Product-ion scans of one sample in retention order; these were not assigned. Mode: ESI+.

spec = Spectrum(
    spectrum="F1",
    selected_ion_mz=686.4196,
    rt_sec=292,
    mass=[150.1242, 329.2430, 684.4313, 574.3281, 514.2141, 630.4335, 683.4416, 629.3820, 683.8321, 151.1236],
    h=[1000, 336, 175, 126, 99, 87, 82, 76, 72, 63]
)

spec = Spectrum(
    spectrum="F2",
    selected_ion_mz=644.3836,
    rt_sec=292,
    mass=[477.3171, 642.4259, 586.4088, 474.2810, 641.4533, 478.3166, 262.1445, 317.1828, 584.3939, 526.3905],
    h=[1000, 804, 690, 428, 285, 284, 228, 193, 161, 160]
)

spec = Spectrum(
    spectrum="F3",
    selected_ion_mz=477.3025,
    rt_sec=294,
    mass=[365.1942, 171.0630, 417.2972, 153.0512, 305.1726, 474.3545, 366.1971, 475.3384, 418.3003, 125.0533],
    h=[1000, 719, 695, 675, 460, 326, 212, 153, 144, 96]
)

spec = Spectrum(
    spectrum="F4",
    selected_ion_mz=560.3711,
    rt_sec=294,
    mass=[448.2668, 500.3682, 388.2448, 501.3737, 558.3791, 449.2696, 236.1284, 503.3363, 389.2485, 276.1204],
    h=[1000, 948, 539, 334, 212, 206, 179, 149, 143, 133]
)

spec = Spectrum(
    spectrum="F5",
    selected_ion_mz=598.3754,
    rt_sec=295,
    mass=[488.2052, 596.5753, 329.2458, 549.9085, 150.1250, 596.7958, 338.0717, 595.4008, 497.2665, 583.5652],
    h=[1000, 1000, 913, 666, 617, 555, 543, 543, 519, 506]
)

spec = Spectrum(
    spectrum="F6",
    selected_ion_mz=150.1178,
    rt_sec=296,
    mass=[135.0988, 134.0906, 136.1007, 120.0729, 122.0918, 121.0688],
    h=[1000, 212, 113, 36, 18, 12]
)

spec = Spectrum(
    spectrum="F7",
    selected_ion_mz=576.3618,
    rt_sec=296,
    mass=[393.3029, 517.3438, 573.4238, 405.2147, 394.2962, 211.0908, 537.4073, 466.2639, 540.4272, 538.2953],
    h=[1000, 864, 480, 374, 349, 334, 328, 308, 222, 207]
)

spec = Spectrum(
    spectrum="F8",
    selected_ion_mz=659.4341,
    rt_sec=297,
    mass=[659.4387, 598.4070, 599.4267, 546.3026, 486.2818, 292.1508, 274.1413, 600.4254, 314.1364, 269.1484],
    h=[1000, 826, 450, 363, 317, 261, 257, 209, 187, 183]
)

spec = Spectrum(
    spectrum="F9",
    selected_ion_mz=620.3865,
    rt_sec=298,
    mass=[150.1248, 151.1282, 413.2670, 510.3015, 618.4082, 158.9647, 553.3397, 581.4755, 465.3384, 577.4695],
    h=[1000, 82, 64, 36, 32, 31, 31, 31, 28, 28]
)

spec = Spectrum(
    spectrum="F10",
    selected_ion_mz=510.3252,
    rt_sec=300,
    mass=[508.3426, 507.3241, 506.7141, 413.2699],
    h=[1000, 981, 944, 926]
)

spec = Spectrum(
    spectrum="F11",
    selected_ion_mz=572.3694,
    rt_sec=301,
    mass=[460.2675, 512.3710, 400.2461, 248.1284, 461.2720, 266.1385, 513.3748, 288.1222, 348.1419, 401.2482],
    h=[1000, 751, 741, 451, 312, 310, 288, 208, 174, 167]
)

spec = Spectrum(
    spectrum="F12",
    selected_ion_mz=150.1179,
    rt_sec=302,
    mass=[135.0990, 134.0909, 136.1022, 120.0754],
    h=[1000, 223, 117, 53]
)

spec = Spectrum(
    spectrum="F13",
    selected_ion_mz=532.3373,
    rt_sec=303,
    mass=[291.1132, 347.1729, 403.2375, 511.1042, 529.4181, 459.3041, 348.1888, 495.2905, 530.4152, 404.2369],
    h=[1000, 871, 554, 399, 338, 317, 304, 304, 270, 250]
)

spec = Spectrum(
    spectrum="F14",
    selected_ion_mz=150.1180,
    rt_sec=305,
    mass=[135.0981, 134.0907, 136.1023, 120.0742, 122.0902, 133.0827],
    h=[1000, 177, 158, 60, 17, 11]
)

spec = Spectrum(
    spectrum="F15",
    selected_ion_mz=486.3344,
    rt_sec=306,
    mass=[483.2976, 374.2320, 484.3740, 375.2361, 482.2849, 484.4846, 262.1052, 413.2805, 445.3176, 449.3031],
    h=[1000, 856, 329, 303, 298, 265, 179, 121, 83, 71]
)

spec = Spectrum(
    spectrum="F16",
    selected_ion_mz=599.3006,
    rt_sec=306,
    mass=[559.3859, 421.2578, 596.5832, 597.3300, 150.1245, 597.5416, 146.9158, 340.3605, 443.3564, 564.5558],
    h=[1000, 931, 917, 847, 708, 708, 597, 542, 528, 514]
)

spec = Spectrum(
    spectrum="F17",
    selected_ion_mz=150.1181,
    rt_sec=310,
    mass=[135.0993, 134.0909, 136.1028, 120.0755, 122.0934, 148.1090],
    h=[1000, 141, 128, 39, 20, 15]
)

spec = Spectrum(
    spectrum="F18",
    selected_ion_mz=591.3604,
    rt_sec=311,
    mass=[479.2629, 481.2728, 535.3171, 480.2646, 531.3641, 193.0482, 533.3748, 423.2006, 482.2815, 419.2441],
    h=[1000, 457, 257, 235, 164, 146, 113, 106, 105, 81]
)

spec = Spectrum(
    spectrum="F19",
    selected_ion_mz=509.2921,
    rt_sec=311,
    mass=[465.3090, 507.3358, 467.3317, 506.3582, 492.3969, 466.3299, 441.2942, 505.3433],
    h=[1000, 355, 342, 342, 310, 277, 271, 271]
)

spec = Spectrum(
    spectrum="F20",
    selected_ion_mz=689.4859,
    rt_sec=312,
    mass=[632.4484, 580.3386, 610.4729, 498.3331, 520.3165, 631.4146, 150.1229, 633.4719, 686.4384, 294.1326],
    h=[1000, 900, 750, 693, 636, 607, 550, 478, 428, 379]
)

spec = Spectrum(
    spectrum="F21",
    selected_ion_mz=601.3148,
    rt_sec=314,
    mass=[328.1657, 329.1687, 599.3288, 563.4160, 562.4114, 457.0605, 598.5473, 371.2415, 479.4615, 330.1703],
    h=[1000, 172, 91, 51, 48, 40, 38, 36, 33, 31]
)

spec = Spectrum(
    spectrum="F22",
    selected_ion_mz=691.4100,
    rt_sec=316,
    mass=[631.4212, 251.0941, 269.1037, 688.4785, 632.4251, 519.2953, 459.2693, 689.4861, 205.0839, 571.3982],
    h=[1000, 899, 435, 429, 381, 350, 287, 235, 230, 225]
)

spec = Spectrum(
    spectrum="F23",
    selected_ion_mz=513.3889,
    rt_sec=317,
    mass=[511.4071, 470.3775, 510.3929, 473.2888, 509.3951, 475.3049, 469.3246, 270.2388, 335.2213],
    h=[1000, 504, 445, 336, 336, 311, 286, 261, 218]
)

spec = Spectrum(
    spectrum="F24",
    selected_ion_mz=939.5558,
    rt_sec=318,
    mass=[937.5912, 935.5596, 219.1816, 220.1761, 441.2330, 661.4042, 919.1093, 259.1672, 602.3653, 629.3885],
    h=[1000, 806, 507, 448, 403, 395, 395, 373, 358, 269]
)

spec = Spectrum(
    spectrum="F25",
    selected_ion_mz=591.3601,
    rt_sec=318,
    mass=[531.3632, 419.2408, 335.2130, 533.3751, 420.2480, 532.3672, 479.2591, 211.0599, 421.2751, 551.4337],
    h=[1000, 916, 437, 426, 419, 415, 412, 391, 275, 268]
)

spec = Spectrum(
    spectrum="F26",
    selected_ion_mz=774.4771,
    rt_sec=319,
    mass=[714.4976, 715.4980, 772.5001, 334.1660, 712.4859, 295.1173, 542.3447, 277.1030, 316.1575, 602.3696],
    h=[1000, 508, 435, 400, 376, 308, 275, 266, 261, 261]
)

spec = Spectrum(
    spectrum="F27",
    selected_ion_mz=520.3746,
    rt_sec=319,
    mass=[250.1443, 278.1411, 296.1510, 408.2766, 191.1068, 251.1493, 477.3186, 232.1344, 190.1241, 209.1129],
    h=[1000, 387, 283, 197, 190, 141, 108, 82, 73, 68]
)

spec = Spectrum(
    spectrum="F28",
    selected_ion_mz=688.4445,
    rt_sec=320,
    mass=[628.4545, 251.0907, 516.3294, 629.4510, 686.4620, 576.3515, 308.1526, 631.4225, 577.3591, 574.3378],
    h=[1000, 672, 615, 528, 528, 399, 295, 245, 238, 212]
)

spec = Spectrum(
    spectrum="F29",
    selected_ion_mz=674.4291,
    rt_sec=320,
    mass=[605.4077, 606.4121, 545.3863, 607.4129, 493.2858, 150.1255, 250.1422, 434.2623, 435.2976, 630.3858],
    h=[1000, 193, 188, 130, 96, 78, 62, 55, 53, 52]
)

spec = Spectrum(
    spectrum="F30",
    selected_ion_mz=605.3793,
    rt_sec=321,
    mass=[545.3835, 225.0765, 433.2579, 546.3839, 602.4401, 493.2767, 603.4443, 207.0645, 494.2815, 434.2628],
    h=[1000, 670, 639, 437, 406, 402, 269, 191, 161, 155]
)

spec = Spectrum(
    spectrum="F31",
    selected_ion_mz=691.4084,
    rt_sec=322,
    mass=[688.4805, 251.0900, 689.4796, 628.4520, 631.4185, 632.4401, 576.3481, 205.0860, 629.4552, 577.3568],
    h=[1000, 793, 455, 328, 316, 271, 229, 192, 189, 186]
)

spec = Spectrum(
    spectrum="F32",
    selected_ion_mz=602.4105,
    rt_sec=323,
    mass=[545.3813, 490.3134, 225.0764, 493.2765, 433.2544, 600.4236, 491.3159, 488.2968, 207.0634, 546.3839],
    h=[1000, 859, 798, 661, 625, 616, 402, 317, 251, 210]
)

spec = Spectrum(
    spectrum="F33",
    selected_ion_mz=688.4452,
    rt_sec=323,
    mass=[686.4566, 516.3290, 626.4398, 628.4482, 631.4201, 251.0920, 576.3472, 629.4543, 685.4305, 645.3605],
    h=[1000, 829, 593, 584, 506, 451, 445, 370, 364, 341]
)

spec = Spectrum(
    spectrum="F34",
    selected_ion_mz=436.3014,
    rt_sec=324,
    mass=[433.3337, 322.8683],
    h=[1000, 458]
)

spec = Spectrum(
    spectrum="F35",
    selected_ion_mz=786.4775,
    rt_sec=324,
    mass=[726.4910, 346.1642, 300.1594, 554.3485, 727.5027, 614.3632, 666.4658, 442.2202, 318.1691, 615.3709],
    h=[1000, 970, 647, 599, 577, 539, 462, 360, 337, 321]
)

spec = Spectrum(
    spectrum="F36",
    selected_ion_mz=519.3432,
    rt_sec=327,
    mass=[407.2389, 408.2412, 295.1169, 463.2985, 409.2444],
    h=[1000, 219, 60, 48, 43]
)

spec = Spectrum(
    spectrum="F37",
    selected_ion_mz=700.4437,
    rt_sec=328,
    mass=[640.4512, 528.3251, 588.3438, 320.1466, 529.3276, 641.4595, 274.1436, 416.2075, 256.1311, 302.1357],
    h=[1000, 986, 569, 518, 457, 454, 351, 315, 274, 249]
)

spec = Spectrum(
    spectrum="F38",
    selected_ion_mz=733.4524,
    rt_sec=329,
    mass=[561.3353, 673.4689, 449.2091, 562.3386, 674.4698, 150.1248, 731.5499, 621.3611, 730.5224, 297.0961],
    h=[1000, 599, 523, 404, 387, 313, 246, 242, 216, 158]
)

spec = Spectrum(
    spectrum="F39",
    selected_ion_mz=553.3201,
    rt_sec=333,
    mass=[497.2797, 498.2816, 441.2183, 499.2859, 442.2215, 515.2905],
    h=[1000, 276, 182, 63, 53, 17]
)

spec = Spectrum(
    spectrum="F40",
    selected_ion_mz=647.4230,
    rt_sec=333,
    mass=[535.3217, 645.3664, 536.3163, 423.1924, 517.3135, 645.2381, 150.1245, 405.1782, 424.1969, 454.7984],
    h=[1000, 697, 340, 273, 171, 127, 125, 115, 102, 86]
)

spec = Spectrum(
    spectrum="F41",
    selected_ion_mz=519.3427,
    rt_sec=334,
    mass=[407.2390, 408.2421, 477.3117, 481.3560, 479.3338, 497.3314, 516.4372, 517.4185, 480.3321, 475.3164],
    h=[1000, 379, 346, 329, 254, 175, 167, 154, 133, 121]
)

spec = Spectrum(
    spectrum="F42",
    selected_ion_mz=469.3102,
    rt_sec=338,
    mass=[467.4859, 329.2489, 466.4811, 467.2060],
    h=[1000, 170, 97, 86]
)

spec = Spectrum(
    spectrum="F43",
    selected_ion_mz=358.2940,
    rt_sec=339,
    mass=[342.3526, 343.3708],
    h=[1000, 348]
)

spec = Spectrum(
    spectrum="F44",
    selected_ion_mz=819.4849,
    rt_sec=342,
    mass=[816.7429, 323.1863, 305.1749, 759.6750, 817.7484, 756.7099, 644.5624, 699.6385, 259.1525, 362.2385],
    h=[1000, 671, 590, 405, 376, 353, 290, 290, 282, 250]
)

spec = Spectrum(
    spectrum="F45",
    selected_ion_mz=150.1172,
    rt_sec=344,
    mass=[135.1291, 134.1209, 136.1308, 120.1006, 148.1392],
    h=[1000, 158, 110, 56, 15]
)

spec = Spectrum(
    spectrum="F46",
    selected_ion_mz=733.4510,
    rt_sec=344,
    mass=[279.1508, 621.5027, 673.6156, 561.4659, 449.3150, 730.6874, 674.6157, 562.4652, 675.6185, 617.5379],
    h=[1000, 789, 751, 605, 483, 451, 445, 348, 267, 264]
)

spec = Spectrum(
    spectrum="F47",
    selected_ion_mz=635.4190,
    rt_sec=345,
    mass=[633.5711, 521.4193, 523.4420, 522.4241, 365.2777, 525.4297, 226.9985, 579.5195, 411.2875, 409.2658],
    h=[1000, 354, 343, 157, 124, 120, 93, 85, 74, 72]
)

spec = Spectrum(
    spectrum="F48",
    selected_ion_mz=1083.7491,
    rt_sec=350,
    mass=[553.5151, 313.2522, 554.5167, 314.2541, 555.5142, 315.2495, 263.2565, 556.5156, 312.2397],
    h=[1000, 763, 254, 130, 82, 37, 34, 12, 11]
)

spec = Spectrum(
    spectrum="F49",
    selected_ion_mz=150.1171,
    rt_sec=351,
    mass=[135.1277, 136.1300, 134.1198, 120.1016, 148.1457, 121.1089],
    h=[1000, 201, 151, 46, 12, 11]
)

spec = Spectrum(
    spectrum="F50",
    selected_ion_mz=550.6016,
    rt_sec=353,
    mass=[313.2510, 314.2521, 263.2555, 312.2440],
    h=[1000, 82, 34, 28]
)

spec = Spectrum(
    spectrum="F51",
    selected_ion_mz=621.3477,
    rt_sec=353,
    mass=[313.2467, 150.1592, 553.5143, 314.2567, 554.5170, 315.2549, 497.3907, 555.5078, 581.5787, 498.3936],
    h=[1000, 205, 187, 149, 135, 86, 84, 75, 59, 57]
)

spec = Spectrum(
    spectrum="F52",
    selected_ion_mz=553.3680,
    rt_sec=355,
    mass=[313.3176, 550.8676, 314.3200, 263.3134, 315.3199, 551.6111, 312.3080],
    h=[1000, 756, 150, 53, 42, 17, 16]
)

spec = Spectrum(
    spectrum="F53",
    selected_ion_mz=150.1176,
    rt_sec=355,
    mass=[135.1573, 134.1493, 136.1601, 120.1246, 121.1321, 122.1449],
    h=[1000, 206, 85, 37, 14, 13]
)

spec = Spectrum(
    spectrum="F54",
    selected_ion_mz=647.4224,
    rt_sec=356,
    mass=[535.5548, 537.5721, 589.7020, 536.5598, 538.5681, 477.5244, 423.3843, 213.1689, 425.3878, 587.6786],
    h=[1000, 531, 354, 327, 219, 215, 178, 163, 130, 82]
)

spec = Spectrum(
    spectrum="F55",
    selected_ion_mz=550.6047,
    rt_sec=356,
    mass=[313.3163, 314.3212, 263.3107, 507.5627, 299.0297, 315.3060, 532.1999, 511.6038],
    h=[1000, 65, 65, 29, 27, 23, 22, 21]
)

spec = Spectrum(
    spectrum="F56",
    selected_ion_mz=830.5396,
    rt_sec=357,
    mass=[150.1898, 770.8851, 658.7095, 828.9252, 288.2843, 334.3172, 486.4984, 598.6612, 242.2562, 771.8930],
    h=[1000, 676, 496, 494, 437, 402, 333, 333, 310, 292]
)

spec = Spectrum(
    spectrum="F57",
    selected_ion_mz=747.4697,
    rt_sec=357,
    mass=[251.1989, 687.7790, 744.8622, 575.6021, 688.7896, 269.2168, 745.8669, 635.6472, 576.6060, 463.4261],
    h=[1000, 858, 658, 591, 534, 478, 386, 347, 267, 248]
)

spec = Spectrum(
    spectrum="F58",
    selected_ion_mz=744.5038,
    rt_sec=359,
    mass=[687.7791, 251.1999, 269.2196, 575.6037, 572.6366, 742.8430, 684.8155, 460.4660, 515.5547, 308.2836],
    h=[1000, 628, 568, 449, 439, 388, 374, 271, 254, 248]
)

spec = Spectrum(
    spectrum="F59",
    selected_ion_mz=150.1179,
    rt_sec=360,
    mass=[135.1262, 134.1191, 136.1288, 121.1044, 122.1117, 120.0980, 148.1381],
    h=[1000, 152, 128, 24, 21, 15, 12]
)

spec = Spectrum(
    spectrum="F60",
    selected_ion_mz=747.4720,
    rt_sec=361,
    mass=[744.6884, 745.6924, 687.6206, 251.1425, 684.6536, 269.1597, 575.4731, 632.5413, 308.2112, 460.3602],
    h=[1000, 656, 479, 432, 359, 329, 322, 220, 213, 213]
)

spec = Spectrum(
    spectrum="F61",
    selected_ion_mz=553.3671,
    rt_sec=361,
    mass=[550.7386, 551.7444, 313.2461, 312.2354, 551.5443, 314.2482, 315.2414, 226.9991],
    h=[1000, 386, 203, 83, 14, 14, 12, 11]
)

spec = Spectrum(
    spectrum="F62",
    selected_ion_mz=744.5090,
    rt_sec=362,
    mass=[684.6558, 572.5087, 308.2148, 589.4272, 251.1424, 460.3621, 632.5504, 742.6772, 687.6376, 685.6602],
    h=[1000, 809, 633, 533, 528, 485, 459, 352, 294, 285]
)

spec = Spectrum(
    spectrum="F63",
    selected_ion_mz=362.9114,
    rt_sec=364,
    mass=[158.9894, 227.0079],
    h=[1000, 482]
)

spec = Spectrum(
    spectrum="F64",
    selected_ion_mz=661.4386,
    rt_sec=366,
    mass=[601.4348, 549.3326, 489.3117, 602.4366, 225.0730, 550.3341, 658.4916, 377.1877, 659.4982, 437.2083],
    h=[1000, 741, 623, 490, 428, 331, 293, 270, 262, 201]
)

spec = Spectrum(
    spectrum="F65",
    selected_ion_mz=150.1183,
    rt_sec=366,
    mass=[150.1222, 135.0984, 134.0904, 136.1016, 120.0729, 117.0507],
    h=[1000, 628, 76, 47, 23, 7]
)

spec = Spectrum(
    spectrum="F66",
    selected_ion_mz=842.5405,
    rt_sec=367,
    mass=[346.1591, 782.5534, 783.5638, 300.1585, 670.4242, 610.4044, 498.2744, 282.1445, 386.1527, 364.1778],
    h=[1000, 799, 519, 310, 282, 265, 257, 227, 227, 209]
)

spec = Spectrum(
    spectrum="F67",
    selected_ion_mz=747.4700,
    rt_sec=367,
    mass=[251.0888, 687.4746, 688.5002, 666.5099, 463.2118, 744.5306, 689.5017, 269.0988, 252.0945, 205.0840],
    h=[1000, 263, 232, 197, 187, 153, 138, 136, 135, 118]
)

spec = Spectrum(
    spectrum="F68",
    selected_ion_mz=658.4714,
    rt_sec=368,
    mass=[601.4414, 489.3163, 225.0744, 549.3354, 546.3731, 377.1877, 547.3742, 434.2489, 602.4453, 207.0612],
    h=[1000, 725, 461, 389, 325, 277, 179, 134, 126, 117]
)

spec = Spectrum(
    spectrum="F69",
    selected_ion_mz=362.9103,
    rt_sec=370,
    mass=[158.9599, 226.9537],
    h=[1000, 236]
)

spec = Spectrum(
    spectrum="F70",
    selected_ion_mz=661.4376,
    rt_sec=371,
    mass=[225.0751, 549.3330, 659.4941, 489.3082, 601.4362, 658.4971, 550.3353, 377.1869, 546.3680, 602.4437],
    h=[1000, 900, 863, 820, 779, 729, 453, 369, 339, 294]
)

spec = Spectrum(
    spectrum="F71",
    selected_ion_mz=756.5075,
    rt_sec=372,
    mass=[150.1216, 696.5067, 584.3868, 472.2606, 320.1452, 151.1243, 697.5138, 644.4069, 585.3909, 501.3049],
    h=[1000, 296, 223, 207, 172, 141, 122, 120, 110, 85]
)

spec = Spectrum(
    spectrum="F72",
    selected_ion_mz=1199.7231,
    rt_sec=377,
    mass=[1197.7582, 921.5774, 219.1728, 922.5870, 899.5991, 923.5898, 220.1768, 259.1710, 900.5971, 897.5970],
    h=[1000, 731, 457, 389, 199, 172, 130, 124, 121, 110]
)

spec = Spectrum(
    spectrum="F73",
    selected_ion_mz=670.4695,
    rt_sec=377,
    mass=[558.3751, 446.2476, 559.3751, 447.2505, 428.2441, 334.1311, 629.3677, 630.3718, 335.1217, 560.3768],
    h=[1000, 494, 303, 201, 95, 89, 64, 53, 47, 44]
)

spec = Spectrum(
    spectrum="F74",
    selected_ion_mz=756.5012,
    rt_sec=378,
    mass=[150.1223, 320.1537, 472.2753, 644.4020, 696.5256, 488.1827, 360.1343, 473.2791, 584.4025, 645.4075],
    h=[1000, 370, 228, 219, 191, 175, 126, 126, 122, 110]
)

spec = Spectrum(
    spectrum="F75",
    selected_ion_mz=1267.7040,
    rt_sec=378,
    mass=[1199.7683, 1200.7720, 1201.7765, 1197.7505, 1198.7579, 1195.7346, 1202.7716, 1196.7451, 923.5834, 921.5847],
    h=[1000, 724, 302, 235, 190, 89, 71, 44, 37, 35]
)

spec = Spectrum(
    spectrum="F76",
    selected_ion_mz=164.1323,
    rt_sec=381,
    mass=[149.1132, 135.0987, 134.0874, 148.1005],
    h=[1000, 652, 293, 147]
)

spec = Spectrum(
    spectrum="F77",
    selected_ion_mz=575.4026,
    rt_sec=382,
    mass=[463.4653, 464.4685, 351.2994, 465.4720, 573.7007, 352.3177, 333.2836, 535.5966],
    h=[1000, 218, 201, 64, 32, 27, 21, 21]
)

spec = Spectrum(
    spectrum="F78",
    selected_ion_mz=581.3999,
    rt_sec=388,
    mass=[313.2914, 341.3314, 314.2966, 342.3378, 263.2892, 291.3351, 264.3015, 343.3317, 315.2837, 312.2713],
    h=[1000, 818, 190, 183, 69, 67, 59, 43, 37, 34]
)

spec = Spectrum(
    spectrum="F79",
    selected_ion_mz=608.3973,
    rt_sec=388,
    mass=[150.1741, 189.2274, 541.6602, 606.6178, 565.6606],
    h=[1000, 714, 571, 518, 482]
)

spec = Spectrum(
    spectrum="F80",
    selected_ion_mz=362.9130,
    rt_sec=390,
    mass=[159.0180, 361.2718, 227.0373],
    h=[1000, 252, 225]
)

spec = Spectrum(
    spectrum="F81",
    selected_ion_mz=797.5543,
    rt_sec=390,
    mass=[322.9765, 795.0684, 150.1744, 390.9919, 252.9575],
    h=[1000, 860, 780, 700, 540]
)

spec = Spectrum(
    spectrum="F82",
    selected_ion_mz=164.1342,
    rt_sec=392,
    mass=[135.1484, 149.1682, 148.1546, 134.1409],
    h=[1000, 599, 493, 218]
)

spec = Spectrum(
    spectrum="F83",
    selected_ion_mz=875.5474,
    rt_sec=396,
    mass=[323.1107, 815.5720, 305.1052, 816.5638, 703.4473, 287.0933, 259.0982, 872.6320, 873.6318, 531.2875],
    h=[1000, 783, 673, 534, 384, 379, 356, 354, 332, 329]
)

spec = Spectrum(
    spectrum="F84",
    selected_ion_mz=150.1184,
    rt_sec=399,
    mass=[135.0993, 134.0907, 136.1016, 122.0896, 120.0719],
    h=[1000, 135, 90, 18, 15]
)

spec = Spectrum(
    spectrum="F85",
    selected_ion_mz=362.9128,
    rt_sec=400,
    mass=[158.9549, 226.9467],
    h=[1000, 328]
)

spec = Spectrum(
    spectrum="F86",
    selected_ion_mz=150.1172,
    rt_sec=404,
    mass=[135.0997, 134.0917, 136.1008, 120.0768],
    h=[1000, 127, 92, 46]
)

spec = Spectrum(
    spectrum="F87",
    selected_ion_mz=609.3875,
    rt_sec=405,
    mass=[442.2194, 605.5734, 330.8866, 441.2202, 158.9635, 556.8900],
    h=[1000, 709, 691, 673, 527, 491]
)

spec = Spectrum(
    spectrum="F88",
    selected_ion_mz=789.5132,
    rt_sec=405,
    mass=[617.4034, 729.5323, 279.0862, 677.4290, 505.2832, 730.5377, 786.5906, 787.5828, 618.4092, 678.4321],
    h=[1000, 924, 795, 698, 657, 569, 526, 522, 429, 416]
)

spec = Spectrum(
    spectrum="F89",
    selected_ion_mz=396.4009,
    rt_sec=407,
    mass=[340.3600, 284.3006, 130.1490, 394.2414, 341.3501, 394.3464],
    h=[1000, 352, 287, 287, 238, 205]
)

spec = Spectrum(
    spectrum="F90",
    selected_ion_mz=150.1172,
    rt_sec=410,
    mass=[135.0992, 134.0914, 136.1013, 120.0758],
    h=[1000, 183, 137, 33]
)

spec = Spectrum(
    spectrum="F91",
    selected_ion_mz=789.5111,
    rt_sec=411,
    mass=[729.5303, 279.0854, 617.3954, 786.5966, 730.5331, 297.0990, 505.2771, 787.5901, 618.4063, 677.4155],
    h=[1000, 981, 865, 603, 599, 560, 547, 487, 395, 337]
)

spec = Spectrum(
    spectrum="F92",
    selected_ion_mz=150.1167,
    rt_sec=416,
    mass=[135.0987, 134.0910, 136.1021, 120.0767, 121.0795, 148.1056, 122.0901],
    h=[1000, 216, 104, 78, 34, 15, 11]
)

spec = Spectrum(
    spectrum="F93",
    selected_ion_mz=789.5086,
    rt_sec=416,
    mass=[279.0913, 297.0961, 505.2753, 729.5212, 617.4026, 251.0900, 517.2474, 205.0795, 361.2377, 261.0749],
    h=[1000, 830, 668, 502, 498, 340, 320, 301, 286, 282]
)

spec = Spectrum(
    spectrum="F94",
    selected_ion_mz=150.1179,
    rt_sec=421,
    mass=[135.0988, 134.0905, 136.1022, 120.0744, 122.0930, 148.1051],
    h=[1000, 113, 94, 18, 16, 11]
)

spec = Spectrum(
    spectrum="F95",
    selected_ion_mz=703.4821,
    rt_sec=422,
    mass=[591.3878, 479.2610, 226.9512, 592.3867, 322.1643, 158.9572, 367.1301, 480.2750, 351.1660, 349.1262],
    h=[1000, 491, 447, 392, 161, 115, 102, 88, 87, 85]
)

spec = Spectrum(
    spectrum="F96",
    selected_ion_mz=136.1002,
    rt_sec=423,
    mass=[121.0820, 134.0950, 120.0748],
    h=[1000, 487, 152]
)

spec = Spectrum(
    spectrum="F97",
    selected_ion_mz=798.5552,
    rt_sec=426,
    mass=[226.9549, 754.0784, 686.4527, 687.4570, 764.9885, 393.0077, 725.4998],
    h=[1000, 398, 389, 372, 354, 336, 310]
)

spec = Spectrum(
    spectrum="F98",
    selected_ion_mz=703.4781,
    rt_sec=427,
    mass=[591.3834, 592.3839, 479.2550, 226.9505, 350.1558, 286.1387, 158.9580, 480.2704, 461.2499, 304.1541],
    h=[1000, 425, 334, 159, 154, 102, 99, 99, 97, 92]
)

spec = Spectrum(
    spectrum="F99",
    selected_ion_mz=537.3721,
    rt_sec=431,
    mass=[369.2077],
    h=[1000]
)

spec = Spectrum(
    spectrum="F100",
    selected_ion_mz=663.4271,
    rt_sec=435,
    mass=[495.2655, 439.2021, 551.3281, 496.2681, 383.1386, 440.2059, 552.3319, 607.3915, 327.0771, 384.1436],
    h=[1000, 592, 459, 372, 351, 222, 214, 147, 112, 78]
)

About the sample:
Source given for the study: Multiple
Instrument: micrOTOF-Q II
Preparation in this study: Ethyl acetate extracts of isolate cultures; LC-MS on micrOTOF-Q II.
Extract: ethyl acetate
Strain: isolate 261
Treatment: root exudate added
